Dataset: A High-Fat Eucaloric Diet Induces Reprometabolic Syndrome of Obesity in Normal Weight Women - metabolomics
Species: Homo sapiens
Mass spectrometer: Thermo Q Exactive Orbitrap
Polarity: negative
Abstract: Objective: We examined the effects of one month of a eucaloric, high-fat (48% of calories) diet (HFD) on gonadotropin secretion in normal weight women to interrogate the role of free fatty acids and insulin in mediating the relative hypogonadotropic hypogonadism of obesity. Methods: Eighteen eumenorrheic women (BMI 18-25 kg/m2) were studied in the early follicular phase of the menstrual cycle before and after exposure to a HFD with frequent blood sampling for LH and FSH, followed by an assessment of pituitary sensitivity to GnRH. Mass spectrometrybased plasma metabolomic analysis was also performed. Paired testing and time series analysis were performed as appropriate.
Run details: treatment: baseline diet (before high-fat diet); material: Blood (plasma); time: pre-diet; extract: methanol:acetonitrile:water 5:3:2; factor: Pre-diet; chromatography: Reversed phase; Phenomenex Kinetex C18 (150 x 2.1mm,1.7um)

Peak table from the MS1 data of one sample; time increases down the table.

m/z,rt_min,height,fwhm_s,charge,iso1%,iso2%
396.348,2.43,1.1e5,3,-,-,-
375.319,2.43,1.0e5,2,-,-,-
792.545,2.43,1.0e5,6,-,-,-
657.335,2.43,8.1e4,5,-,-,-
536.381,2.43,8.0e4,3,-,-,-
481.303,2.43,7.5e4,4,-,-,-
145.059,2.44,2.0e5,21,-,-,-
292.132,2.44,1.9e5,11,-,-,-
124.014,2.44,1.2e5,3,-,-,-
221.104,2.44,1.1e5,13,-,-,-
109.003,2.44,8.9e4,2,-,-,-
299.202,2.45,2.6e5,2,-,-,-
273.111,2.45,7.6e4,3,-,-,-
165.040,2.46,3.4e5,2,-,-,-
223.028,2.46,2.2e5,2,-,-,-
240.058,2.46,1.5e5,2,-,-,-
241.056,2.46,1.3e5,1,-,-,-
417.303,2.46,9.5e4,5,-,-,-
217.109,2.46,9.3e4,4,-,-,-
123.030,2.46,9.3e4,10,-,-,-
445.239,2.47,4.1e5,21,-,-,-
470.286,2.47,1.9e5,21,-,-,-
535.274,2.47,1.8e5,26,-,-,-
483.369,2.47,1.2e5,2,-,-,-
341.270,2.47,1.0e5,6,-,-,-
212.069,2.48,7.4e4,3,-,-,-
251.202,2.49,2.1e5,2,-,-,-
126.030,2.49,9.3e4,2,-,-,-
205.109,2.49,9.2e4,9,-,-,-
72.008,2.49,8.5e4,5,-,-,-
230.068,2.49,8.1e4,4,-,-,-
168.077,2.49,7.7e4,3,-,-,-
492.282,2.50,1.6e5,24,-,-,-
366.268,2.50,9.6e4,2,-,-,-
793.581,2.50,7.7e4,2,-,-,-
75.007,2.51,1.1e5,13,-,-,-
96.044,2.51,9.1e4,2,-,-,-
228.108,2.51,6.9e4,3,-,-,-
84.020,2.51,6.5e4,2,-,-,-
389.289,2.52,1.0e5,2,-,-,-
451.343,2.52,9.0e4,3,-,-,-
495.318,2.52,8.6e4,9,-,-,-
97.328,2.52,5.7e4,3,-,-,-
125.071,2.52,7.4e4,2,-,-,-
517.390,2.53,1.7e5,2,-,-,-
465.359,2.53,1.7e5,8,-,-,-
657.336,2.53,9.0e4,3,-,-,-
607.513,2.53,2.8e5,2,-,-,-
345.205,2.53,2.1e5,1,-,-,-
685.491,2.53,1.7e5,2,-,-,-
323.223,2.53,1.4e5,1,-,-,-
437.328,2.53,1.2e5,3,-,-,-
185.070,2.53,1.0e5,7,-,-,-
317.127,2.53,9.8e4,7,-,-,-
220.084,2.53,9.4e4,3,-,-,-
273.111,2.53,8.2e4,4,-,-,-
209.083,2.53,8.0e4,2,-,-,-
861.550,2.53,7.8e4,2,-,-,-
139.061,2.54,1.3e5,3,-,-,-
218.068,2.54,1.1e5,3,-,-,-
100.003,2.54,9.1e4,3,-,-,-
135.075,2.54,7.5e4,2,-,-,-
144.043,2.54,6.9e4,5,-,-,-
116.034,2.54,6.8e4,4,-,-,-
127.014,2.54,6.6e4,3,-,-,-
171.102,2.55,4.0e5,2,-,-,-
211.099,2.55,1.2e5,8,-,-,-
239.202,2.56,1.7e5,4,-,-,-
443.317,2.56,1.3e5,5,-,-,-
251.202,2.56,8.5e4,1,-,-,-
87.044,2.56,6.6e4,2,-,-,-
230.068,2.57,8.4e4,2,-,-,-
313.239,2.57,1.7e5,2,-,-,-
253.096,2.57,1.0e5,6,-,-,-
212.057,2.57,9.4e4,3,-,-,-
232.120,2.57,8.7e4,3,-,-,-
255.136,2.57,7.9e4,3,-,-,-
403.325,2.58,2.1e5,30,-,-,-
526.203,2.58,1.8e5,19,-,-,-
489.359,2.58,1.4e5,5,-,-,-
861.551,2.58,1.0e5,15,-,-,-
657.335,2.58,1.0e5,8,-,-,-
157.086,2.58,1.0e5,6,-,-,-
347.263,2.58,9.2e4,14,-,-,-
171.138,2.58,8.7e4,5,-,-,-
221.104,2.58,9.0e4,2,-,-,-
204.077,2.59,8.3e4,3,-,-,-
207.105,2.59,8.0e4,2,-,-,-
194.905,2.59,7.4e4,3,-,-,-
311.296,2.59,2.1e5,4,-,-,-
413.291,2.59,1.6e5,2,-,-,-
536.381,2.59,8.8e4,2,-,-,-
481.303,2.59,8.4e4,7,-,-,-
113.071,2.59,8.3e4,2,-,-,-
373.278,2.59,7.1e4,2,-,-,-
702.598,2.59,6.8e4,2,-,-,-
136.014,2.59,6.0e4,4,-,-,-
597.369,2.60,3.2e5,25,1,42,-
611.330,2.60,2.9e5,20,-,-,-
614.359,2.60,1.2e5,6,-,-,-
326.188,2.60,1.1e5,16,-,-,-
399.275,2.60,1.1e5,1,-,-,-
803.565,2.60,1.1e5,2,-,-,-
387.294,2.60,1.1e5,4,-,-,-
793.582,2.60,1.0e5,3,-,-,-
582.378,2.60,1.0e5,15,-,-,-
566.347,2.60,9.9e4,3,-,-,-
116.034,2.60,9.8e4,2,-,-,-
817.581,2.60,9.1e4,3,-,-,-
752.552,2.60,7.9e4,6,-,-,-
220.084,2.60,7.5e4,3,-,-,-
135.944,2.60,6.6e4,3,-,-,-
568.363,2.61,7.2e4,4,-,-,-
124.014,2.61,1.1e5,4,-,-,-
244.120,2.61,9.5e4,2,-,-,-
109.003,2.61,7.8e4,4,-,-,-
463.344,2.61,7.1e4,2,-,-,-
209.083,2.62,1.1e5,2,-,-,-
203.068,2.62,8.3e4,2,-,-,-
671.298,2.62,7.1e4,3,-,-,-
421.300,2.62,6.8e4,3,-,-,-
633.529,2.63,2.0e5,1,-,-,-
371.220,2.63,1.4e5,1,-,-,-
449.295,2.63,9.6e4,9,-,-,-
389.343,2.63,6.8e4,2,-,-,-
297.244,2.64,3.8e5,3,-,-,-
635.475,2.64,1.5e5,2,-,-,-
72.008,2.64,1.0e5,6,-,-,-
112.039,2.64,9.2e4,7,-,-,-
125.071,2.64,8.9e4,4,-,-,-
176.065,2.64,8.8e4,4,-,-,-
295.189,2.64,2.8e5,2,-,-,-
273.207,2.64,2.2e5,2,-,-,-
116.923,2.64,1.9e5,8,-,-,-
536.381,2.64,1.3e5,10,-,-,-
521.391,2.64,1.3e5,7,-,-,-
389.289,2.64,1.2e5,4,-,-,-
387.294,2.64,9.6e4,4,-,-,-
201.906,2.64,9.5e4,8,-,-,-
688.582,2.64,8.9e4,9,-,-,-
116.933,2.64,7.6e4,5,-,-,-
172.051,2.65,1.9e5,31,-,-,-
190.061,2.65,1.7e5,9,-,-,-
214.085,2.65,1.0e5,4,-,-,-
174.041,2.65,1.0e5,11,-,-,-
185.070,2.65,9.7e4,2,-,-,-
273.111,2.65,8.9e4,6,-,-,-
211.098,2.65,8.6e4,3,-,-,-
212.057,2.65,8.5e4,3,-,-,-
332.138,2.65,7.4e4,2,-,-,-
189.097,2.65,7.0e4,4,-,-,-
111.038,2.65,6.8e4,3,-,-,-
108.046,2.65,6.7e4,6,-,-,-
147.074,2.65,1.7e5,22,-,-,-
455.276,2.65,1.6e5,3,-,-,-
389.331,2.65,1.5e5,38,-,-,-
290.116,2.65,1.4e5,7,-,-,-
238.110,2.65,1.3e5,4,-,-,-
144.043,2.65,1.2e5,4,-,-,-
258.100,2.65,1.2e5,7,-,-,-
213.097,2.65,1.2e5,8,-,-,-
211.081,2.65,1.1e5,7,-,-,-
172.087,2.65,1.0e5,7,-,-,-
259.095,2.65,9.4e4,4,-,-,-
101.034,2.65,8.9e4,10,-,-,-
186.067,2.65,8.6e4,3,-,-,-
205.109,2.65,8.3e4,3,-,-,-
135.075,2.65,8.3e4,8,-,-,-
232.120,2.65,7.9e4,3,-,-,-
209.058,2.65,7.9e4,5,-,-,-
255.136,2.65,7.4e4,3,-,-,-
465.359,2.66,1.1e5,8,-,-,-
671.351,2.66,1.1e5,15,-,-,-
256.095,2.66,9.8e4,2,-,-,-
295.143,2.66,9.5e4,5,-,-,-
775.546,2.66,7.7e4,2,-,-,-
140.939,2.66,7.3e4,5,-,-,-
321.205,2.67,2.3e5,2,-,-,-
661.491,2.67,1.1e5,2,-,-,-
511.401,2.67,8.9e4,3,-,-,-
299.223,2.67,2.7e5,2,-,-,-
184.915,2.67,1.2e5,12,-,-,-
129.091,2.67,8.9e4,6,-,-,-
116.034,2.68,7.4e4,3,-,-,-
313.079,2.68,2.2e5,2,-,-,-
378.293,2.68,1.6e5,44,-,-,-
223.028,2.68,8.7e4,2,-,-,-
439.343,2.69,1.4e5,3,-,-,-
139.069,2.69,8.1e4,6,-,-,-
299.259,2.70,1.6e5,9,-,-,-
521.391,2.70,1.2e5,4,-,-,-
101.023,2.70,7.6e4,3,-,-,-
268.095,2.70,9.9e4,3,-,-,-
230.068,2.70,8.8e4,4,-,-,-
186.086,2.70,8.5e4,3,-,-,-
116.923,2.71,1.9e5,12,-,-,-
392.283,2.71,1.5e5,11,-,-,-
421.333,2.71,1.4e5,4,-,-,-
535.403,2.71,1.3e5,9,-,-,-
587.340,2.71,7.3e4,2,-,-,-
